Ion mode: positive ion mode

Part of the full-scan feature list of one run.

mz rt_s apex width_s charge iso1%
124.961 821 1.0e1 5 - -
109.526 821 6.1e0 8 - -
267.901 821 6.1e0 5 - -
102.014 821 3.0e0 5 - -
287.906 822 5.1e0 10 - -
159.963 822 5.1e0 7 - -
163.998 823 4.1e0 7 - -
145.955 823 2.9e1 11 - -
447.247 823 2.5e1 5 - -
110.018 824 2.9e1 7 - -
138.981 824 1.4e1 3 - -
224.998 824 1.0e1 4 - -
102.131 824 6.1e0 3 - -
791.594 824 5.1e0 3 - -
521.220 824 3.0e0 4 - -
140.955 825 1.6e1 14 - -
178.995 825 1.2e1 6 - -
473.292 825 6.1e0 6 - -
239.895 825 4.1e0 3 - -
161.973 825 4.1e0 5 - -
245.884 825 2.1e1 6 - -
448.230 825 6.1e0 5 - -
101.962 825 4.1e0 3 - -
156.984 826 1.2e1 3 - -
149.022 826 6.1e0 5 - -
108.967 826 5.1e0 5 - -
109.020 826 5.1e0 6 - -
223.991 826 3.5e1 15 - -
217.887 826 4.1e0 5 - -
284.917 828 2.4e1 5 - -
438.408 828 9.9e0 5 - -
102.129 829 9.1e0 6 - -
114.016 829 9.7e0 19 - -
241.888 830 3.8e1 17 - -
223.994 830 3.6e1 3 - -
286.908 830 1.0e1 5 - -
483.275 830 1.1e1 5 - -
161.969 830 6.4e0 4 - -
103.960 831 5.1e0 5 - -
115.964 831 2.8e1 5 - -
158.000 831 4.1e0 7 - -
165.991 832 2.1e1 8 - -
639.137 832 5.1e0 4 - -
156.988 832 1.1e1 10 - -
112.521 833 2.3e1 4 - -
747.573 833 6.1e0 3 - -
389.819 833 6.1e0 3 - -
110.520 833 5.1e0 3 - -
540.442 833 4.1e0 3 - -
112.964 833 5.1e0 5 - -
110.018 834 3.0e1 8 - -
452.402 834 7.1e0 4 - -
244.881 834 5.1e0 8 - -
147.935 834 3.0e0 4 - -
140.993 835 4.1e1 8 - -
128.951 835 1.2e1 4 - -
109.520 835 6.1e0 10 - -
154.971 835 2.0e1 7 - -
142.993 835 2.0e1 7 - -
282.913 835 1.5e1 4 - -
137.966 835 1.5e1 8 - -
790.586 835 1.1e1 5 - -
117.961 836 1.7e1 4 - -
113.016 836 3.6e1 49 - -
101.966 836 1.1e1 5 - -
112.517 837 3.2e1 16 - -
138.976 837 1.2e1 5 - -
341.897 837 4.2e0 3 - -
125.967 837 1.1e1 4 - -
141.987 838 3.6e1 5 - -
158.964 838 2.6e1 18 - -
224.999 838 5.1e0 9 - -
244.881 839 5.1e0 8 - -
140.996 839 4.1e1 5 - -
245.878 839 1.7e1 3 - -
187.986 839 7.2e0 9 - -
145.956 840 2.5e1 5 - -
115.965 840 2.3e1 5 - -
570.458 840 1.6e1 4 - -
144.987 841 1.8e1 4 - -
149.957 841 4.1e0 4 - -
154.971 842 2.2e1 6 - -
102.508 842 4.1e0 5 - -
102.128 842 1.1e1 3 - -
103.960 842 5.1e0 7 - -
527.458 843 7.1e0 3 - -
137.963 843 1.5e1 6 - -
110.969 843 3.0e0 6 - -
186.977 844 3.8e1 5 - -
452.395 844 1.3e1 3 - -
178.996 844 8.7e0 5 - -
140.467 844 3.0e0 2 - -
311.263 844 2.4e1 4 - -
100.014 844 2.4e1 20 - -
483.274 844 1.2e1 6 - -
165.988 845 1.9e1 5 - -
790.596 845 1.2e1 8 - -
113.965 845 2.2e1 8 - -
101.511 845 1.2e1 3 - -
487.354 845 8.9e0 5 - -
354.939 845 6.1e0 4 - -
110.018 846 3.0e1 8 - -
101.072 846 2.0e1 16 - -
279.230 847 6.1e0 6 - -
273.162 847 4.1e0 3 - -
145.958 847 3.4e1 7 - -
142.993 847 1.8e1 6 - -
114.014 848 8.8e0 9 - -
100.970 848 6.1e0 4 - -
539.194 848 3.6e1 6 - -
448.258 848 3.1e1 4 - -
117.964 848 1.5e1 4 - -
552.543 848 9.1e0 3 - -
112.088 848 4.1e0 4 - -
241.885 849 3.1e1 7 - -
541.196 849 1.8e1 5 - -
146.991 849 8.1e0 3 - -
101.013 849 1.2e1 9 - -
663.469 849 1.1e1 4 - -
715.192 849 7.1e0 4 - -
311.262 850 3.8e1 4 - -
576.399 850 3.0e0 5 - -
270.100 851 2.6e1 5 - -
290.612 851 1.3e1 8 - -
927.225 851 6.1e0 5 - -
110.978 851 5.7e0 2 - -
313.912 851 1.3e1 4 - -
790.615 851 7.1e0 3 - -
534.501 851 6.1e0 3 - -
141.959 852 3.3e1 4 - -
483.280 852 1.1e1 5 - -
183.976 852 1.0e1 4 - -
746.558 852 9.1e0 5 - -
109.519 852 6.1e0 4 - -
101.507 852 1.6e1 12 - -
143.005 852 9.7e0 6 - -
161.971 852 6.1e0 5 - -
138.976 853 1.4e1 5 - -
524.515 853 7.0e0 4 - -
505.258 853 3.2e1 9 - -
113.965 853 2.4e1 5 - -
282.909 853 1.4e1 3 - -
186.979 854 4.1e1 6 - -
101.009 854 1.3e1 7 - -
142.991 855 1.9e1 6 - -
399.301 855 1.1e1 7 - -
658.515 855 1.2e1 5 - -
482.417 855 9.1e0 5 - -
137.965 856 1.5e1 3 - -
578.190 856 8.1e0 4 - -
302.973 856 7.2e0 5 - -
584.455 856 9.1e0 5 - -
125.967 856 9.1e0 5 - -
453.783 856 7.1e0 5 - -
751.533 856 5.1e0 4 - -
111.599 856 3.0e0 5 - -
505.250 857 2.6e1 4 - -
178.999 857 8.1e0 6 - -
494.808 857 7.1e0 3 - -
314.886 857 5.1e0 5 - -
115.965 858 2.3e1 12 - -
303.913 858 3.0e0 4 - -
269.096 858 5.1e0 4 - -
270.100 859 2.6e1 5 - -
165.991 859 2.0e1 5 - -
291.883 859 9.1e0 4 - -
112.517 860 3.2e1 26 - -
114.017 860 9.1e0 5 - -
311.266 860 3.1e1 5 - -
154.967 860 1.1e1 4 - -
354.939 860 6.1e0 4 - -
113.968 861 3.0e1 6 - -
271.097 861 1.8e1 4 - -
163.991 861 8.1e0 4 - -
245.887 862 2.5e1 4 - -
399.314 862 1.4e1 5 - -
290.611 862 1.0e1 6 - -
648.648 862 5.1e0 4 - -
100.966 862 4.1e0 3 - -
448.257 862 3.3e1 4 - -
541.193 862 2.9e1 6 - -
142.989 862 2.6e1 9 - -
100.010 862 2.3e1 2 - -
314.282 862 1.3e1 4 - -
113.514 862 6.1e0 6 - -
313.275 863 3.6e1 4 - -
101.508 863 1.3e1 6 - -
182.191 863 9.1e0 4 - -
453.447 863 4.1e0 4 - -
539.196 864 3.1e1 5 - -
606.591 864 5.1e0 4 - -
101.009 864 1.5e1 6 - -
102.128 864 1.2e1 6 - -
378.364 864 1.0e1 7 - -
183.962 864 8.1e0 5 - -
141.990 865 3.7e1 5 - -
115.968 865 2.9e1 11 - -
114.014 865 9.1e0 4 - -
242.885 865 8.1e0 5 - -
256.914 865 1.2e1 5 - -
